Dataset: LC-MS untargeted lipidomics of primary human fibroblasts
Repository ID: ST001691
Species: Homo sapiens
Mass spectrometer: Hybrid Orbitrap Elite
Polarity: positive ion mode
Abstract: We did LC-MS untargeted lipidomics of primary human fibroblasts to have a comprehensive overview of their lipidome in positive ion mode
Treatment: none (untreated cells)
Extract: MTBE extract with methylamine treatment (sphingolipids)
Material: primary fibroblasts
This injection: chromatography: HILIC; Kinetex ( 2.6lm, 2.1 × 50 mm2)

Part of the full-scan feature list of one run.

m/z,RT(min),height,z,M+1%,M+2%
854.584,3.38,8.5e3,-,-,-
385.306,3.38,7.2e3,-,-,-
438.405,3.38,7.1e3,-,-,-
528.410,3.38,6.8e3,-,-,-
399.322,3.38,6.6e3,-,-,-
716.552,3.38,6.2e3,-,-,-
306.134,3.39,2.3e4,-,-,-
325.285,3.39,1.6e4,-,-,-
393.322,3.39,1.0e4,-,-,-
334.166,3.39,7.5e3,-,-,-
628.499,3.39,6.8e3,-,-,-
413.374,3.39,6.6e3,-,-,-
309.254,3.39,6.3e3,-,-,-
672.526,3.39,5.9e3,-,-,-
227.139,3.39,5.6e3,-,-,-
295.249,3.41,1.7e4,-,-,-
239.187,3.41,1.2e4,-,-,-
212.176,3.41,1.0e4,-,-,-
327.337,3.41,9.4e3,-,-,-
469.363,3.41,8.4e3,-,-,-
496.447,3.41,7.3e3,-,-,-
503.468,3.41,7.1e3,-,-,-
325.321,3.41,6.5e3,-,-,-
310.259,3.41,6.4e3,-,-,-
444.379,3.41,6.3e3,-,-,-
524.452,3.41,5.3e3,-,-,-
520.503,3.41,4.9e3,-,-,-
414.430,3.41,3.9e3,-,-,-
498.201,3.42,2.3e4,-,-,-
311.129,3.42,1.7e4,-,-,-
236.201,3.42,1.5e4,-,-,-
311.269,3.42,1.1e4,-,-,-
534.463,3.42,1.0e4,-,-,-
389.251,3.42,7.9e3,-,-,-
442.400,3.42,7.8e3,-,-,-
359.204,3.42,7.8e3,-,-,-
261.131,3.42,7.7e3,-,-,-
584.490,3.42,6.8e3,-,-,-
342.275,3.42,4.0e3,-,-,-
299.306,3.43,1.2e4,-,-,-
390.286,3.43,1.0e4,-,-,-
548.478,3.43,7.9e3,-,-,-
634.551,3.43,6.6e3,-,-,-
455.348,3.43,5.4e3,-,-,-
613.555,3.43,4.7e3,-,-,-
430.329,3.45,1.5e4,-,-,-
292.213,3.45,1.4e4,-,-,-
268.238,3.45,1.2e4,-,-,-
466.400,3.45,1.2e4,-,-,-
219.149,3.45,1.2e4,-,-,-
281.234,3.45,1.1e4,-,-,-
898.610,3.45,1.0e4,-,-,-
233.065,3.45,9.2e3,-,-,-
211.181,3.45,9.0e3,-,-,-
354.249,3.45,5.9e3,-,-,-
332.212,3.45,5.4e3,-,-,-
238.191,3.45,5.4e3,-,-,-
422.374,3.45,5.0e3,-,-,-
327.264,3.45,5.0e3,-,-,-
833.242,3.45,4.5e3,-,-,-
327.201,3.46,2.4e4,-,-,-
481.419,3.46,2.0e4,-,-,-
400.290,3.46,2.0e4,-,-,-
520.447,3.46,1.4e4,-,-,-
805.565,3.46,1.1e4,-,-,-
386.275,3.46,1.0e4,-,-,-
369.348,3.46,8.3e3,-,-,-
408.322,3.46,8.2e3,-,-,-
751.620,3.46,7.4e3,-,-,-
377.328,3.46,7.0e3,-,-,-
453.343,3.48,2.3e4,1,33,-
362.317,3.48,1.6e4,-,-,-
349.183,3.48,1.4e4,-,-,-
257.303,3.48,9.9e3,-,-,-
848.631,3.48,7.7e3,-,-,-
372.259,3.48,6.8e3,-,-,-
313.127,3.48,6.1e3,-,-,-
239.162,3.49,1.7e4,-,-,-
265.091,3.49,1.5e4,-,-,-
245.082,3.49,1.4e4,-,-,-
210.197,3.49,1.1e4,-,-,-
475.325,3.49,1.1e4,-,-,-
462.355,3.49,9.6e3,-,-,-
213.171,3.49,9.3e3,-,-,-
506.431,3.49,8.2e3,-,-,-
286.249,3.49,7.9e3,-,-,-
300.202,3.49,7.9e3,-,-,-
423.369,3.49,7.5e3,-,-,-
413.337,3.49,6.6e3,-,-,-
375.337,3.49,6.5e3,-,-,-
723.514,3.49,5.8e3,-,-,-
599.390,3.49,5.7e3,-,-,-
296.295,3.49,5.7e3,-,-,-
407.056,3.49,5.1e3,-,-,-
326.269,3.49,5.1e3,-,-,-
389.302,3.50,2.1e4,-,-,-
373.296,3.50,1.9e4,-,-,-
283.249,3.50,1.8e4,-,-,-
300.228,3.50,1.7e4,-,-,-
349.296,3.50,1.6e4,-,-,-
